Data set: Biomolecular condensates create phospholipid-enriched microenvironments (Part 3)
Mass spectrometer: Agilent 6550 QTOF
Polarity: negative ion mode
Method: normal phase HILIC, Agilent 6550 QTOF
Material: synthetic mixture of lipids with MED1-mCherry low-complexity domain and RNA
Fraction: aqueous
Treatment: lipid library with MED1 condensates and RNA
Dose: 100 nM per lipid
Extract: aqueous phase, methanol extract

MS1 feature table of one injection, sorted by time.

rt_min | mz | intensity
1.41 | 309.001 | 1.2e4
1.41 | 427.992 | 1.2e4
1.41 | 326.994 | 1.2e4
1.41 | 259.003 | 1.2e4
1.41 | 192.991 | 1.2e4
1.41 | 359.000 | 1.1e4
1.41 | 373.012 | 1.1e4
1.41 | 341.006 | 1.1e4
1.41 | 409.002 | 1.0e4
1.41 | 197.049 | 1.0e4
1.41 | 423.011 | 9.1e3
1.41 | 306.003 | 8.5e3
1.41 | 473.015 | 8.1e3
1.41 | 383.156 | 8.1e3
1.41 | 337.010 | 8.1e3
1.41 | 505.017 | 8.1e3
1.41 | 323.009 | 7.7e3
1.41 | 543.026 | 7.6e3
1.41 | 466.015 | 7.6e3
1.41 | 485.013 | 7.5e3
1.41 | 581.021 | 7.5e3
1.41 | 307.006 | 7.4e3
1.41 | 318.999 | 7.3e3
1.41 | 523.016 | 7.2e3
1.41 | 467.016 | 7.1e3
1.41 | 304.998 | 7.0e3
1.41 | 569.025 | 7.0e3
1.41 | 357.001 | 6.9e3
1.41 | 511.022 | 6.9e3
1.41 | 483.023 | 6.8e3
1.41 | 379.012 | 6.7e3
1.41 | 437.013 | 6.7e3
1.41 | 549.018 | 6.6e3
1.41 | 381.010 | 6.6e3
1.41 | 303.006 | 6.6e3
1.41 | 477.016 | 6.6e3
1.41 | 537.022 | 6.5e3
1.41 | 599.020 | 6.5e3
1.41 | 82.961 | 6.5e3
1.41 | 351.012 | 6.3e3
1.41 | 339.013 | 6.2e3
1.41 | 451.022 | 6.2e3
1.41 | 613.023 | 6.1e3
1.41 | 617.020 | 6.0e3
1.41 | 497.020 | 6.0e3
1.41 | 285.003 | 5.9e3
1.41 | 470.028 | 5.8e3
1.41 | 595.027 | 5.8e3
1.41 | 468.149 | 5.8e3
1.41 | 538.028 | 5.8e3
1.41 | 547.023 | 5.6e3
1.41 | 631.023 | 5.6e3
1.41 | 591.019 | 5.6e3
1.41 | 452.017 | 5.5e3
1.41 | 645.027 | 5.2e3
1.41 | 651.031 | 5.1e3
1.41 | 500.023 | 5.1e3
1.41 | 649.022 | 5.1e3
1.41 | 559.018 | 5.0e3
1.41 | 465.020 | 5.0e3
1.41 | 489.024 | 5.0e3
1.41 | 539.022 | 4.9e3
1.41 | 609.027 | 4.6e3
1.41 | 695.029 | 4.5e3
1.42 | 334.001 | 3.8e4
1.42 | 480.005 | 2.0e4
1.42 | 180.034 | 1.9e4
1.42 | 490.990 | 1.8e4
1.42 | 182.981 | 1.7e4
1.42 | 164.003 | 1.7e4
1.42 | 352.998 | 1.6e4
1.42 | 226.992 | 1.1e4
1.42 | 367.010 | 9.7e3
1.42 | 174.005 | 9.6e3
1.42 | 416.015 | 9.2e3
1.42 | 213.043 | 9.2e3
1.42 | 211.027 | 9.2e3
1.42 | 399.013 | 9.1e3
1.42 | 479.009 | 8.8e3
1.42 | 417.013 | 8.5e3
1.42 | 283.111 | 8.1e3
1.42 | 401.015 | 8.0e3
1.42 | 481.020 | 8.0e3
1.42 | 487.020 | 7.7e3
1.42 | 499.019 | 7.1e3
1.42 | 531.021 | 7.0e3
1.42 | 555.022 | 6.6e3
1.42 | 567.016 | 6.3e3
1.42 | 461.021 | 6.2e3
1.42 | 625.025 | 6.2e3
1.42 | 545.026 | 6.2e3
1.42 | 482.021 | 6.1e3
1.42 | 393.013 | 6.0e3
1.42 | 301.008 | 6.0e3
1.42 | 901.363 | 5.9e3
1.42 | 287.005 | 5.8e3
1.42 | 619.026 | 5.8e3
1.42 | 366.015 | 5.7e3
1.42 | 290.005 | 5.6e3
1.42 | 484.021 | 5.6e3
